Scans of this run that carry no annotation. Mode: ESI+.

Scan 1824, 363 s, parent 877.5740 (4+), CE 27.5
309.280 (1.00)
310.285 (0.14)
283.265 (0.08)
3110.258 (0.08)
1600.029 (0.07)
875.432 (0.06)
1024.626 (0.05)
347.295 (0.05)
522.220 (0.05)
297.438 (0.05)
283.175 (0.04)

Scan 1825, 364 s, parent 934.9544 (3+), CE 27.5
309.280 (1.00)
283.264 (0.74)
310.285 (0.11)
1270.024 (0.10)
284.267 (0.10)
559.723 (0.10)
416.121 (0.08)
654.620 (0.08)
676.539 (0.08)

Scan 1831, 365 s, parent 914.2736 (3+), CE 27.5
309.280 (1.00)
310.283 (0.16)
307.265 (0.08)
371.229 (0.05)
239.149 (0.03)
1924.048 (0.03)
331.178 (0.03)
463.259 (0.03)
283.177 (0.03)
283.264 (0.03)
327.201 (0.03)
637.860 (0.02)
375.203 (0.02)
316.065 (0.02)
493.686 (0.02)
240.935 (0.02)
243.121 (0.02)
258.520 (0.02)
195.124 (0.02)
225.821 (0.02)
217.093 (0.01)
200.188 (0.01)

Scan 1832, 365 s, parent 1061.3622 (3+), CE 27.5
309.279 (1.00)
310.284 (0.23)
309.314 (0.04)
2865.272 (0.04)
473.174 (0.03)
527.857 (0.03)
311.288 (0.03)
283.177 (0.02)
291.275 (0.02)
295.436 (0.02)

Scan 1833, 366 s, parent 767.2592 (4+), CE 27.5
309.279 (1.00)
310.284 (0.14)
699.481 (0.08)
640.415 (0.05)
283.176 (0.05)
283.264 (0.04)
699.329 (0.03)
331.177 (0.03)
361.396 (0.03)
215.741 (0.02)

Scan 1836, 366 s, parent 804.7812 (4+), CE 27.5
309.279 (1.00)
283.263 (0.44)
310.284 (0.24)
1970.361 (0.15)
2166.484 (0.14)
1078.461 (0.12)
719.712 (0.11)
409.057 (0.10)
371.230 (0.10)
452.952 (0.10)
259.362 (0.09)

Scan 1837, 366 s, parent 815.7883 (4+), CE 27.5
309.279 (1.00)
310.285 (0.26)
283.264 (0.23)
1696.873 (0.16)
3149.229 (0.15)
1460.928 (0.12)
361.058 (0.11)
650.432 (0.11)
539.827 (0.10)

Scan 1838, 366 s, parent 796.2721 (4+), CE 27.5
309.280 (1.00)
310.284 (0.21)
737.480 (0.06)
309.314 (0.06)
1210.315 (0.05)
239.151 (0.05)
847.257 (0.04)
843.224 (0.04)
710.176 (0.03)
483.757 (0.03)

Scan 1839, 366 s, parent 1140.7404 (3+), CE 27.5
309.279 (1.00)
653.116 (0.20)
507.973 (0.20)
745.056 (0.19)
685.524 (0.19)
678.577 (0.17)
296.807 (0.14)

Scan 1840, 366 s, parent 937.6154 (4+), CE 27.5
309.279 (1.00)
310.282 (0.16)
1582.703 (0.08)
1457.346 (0.07)
783.200 (0.07)
1543.696 (0.07)
799.396 (0.07)
381.438 (0.06)
337.432 (0.05)
263.593 (0.05)

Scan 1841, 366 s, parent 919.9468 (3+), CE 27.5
309.279 (1.00)
283.264 (0.66)
310.283 (0.17)
910.122 (0.12)
710.369 (0.11)
507.682 (0.11)
390.078 (0.10)

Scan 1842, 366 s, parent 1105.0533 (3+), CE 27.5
309.279 (1.00)
310.282 (0.23)
1017.968 (0.21)
507.688 (0.21)
585.561 (0.16)
564.902 (0.15)
353.826 (0.14)

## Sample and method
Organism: Mus musculus
Mass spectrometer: Thermo Q Exactive Orbitrap
Treatment: vehicle
Material: blood plasma
Medium: linoleic acid-enriched diet
This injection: sample source: Plasma; chromatography: Reversed phase; Thermo Acclaim C30 (150 x 2.1mm,3um); diet: LA
Project: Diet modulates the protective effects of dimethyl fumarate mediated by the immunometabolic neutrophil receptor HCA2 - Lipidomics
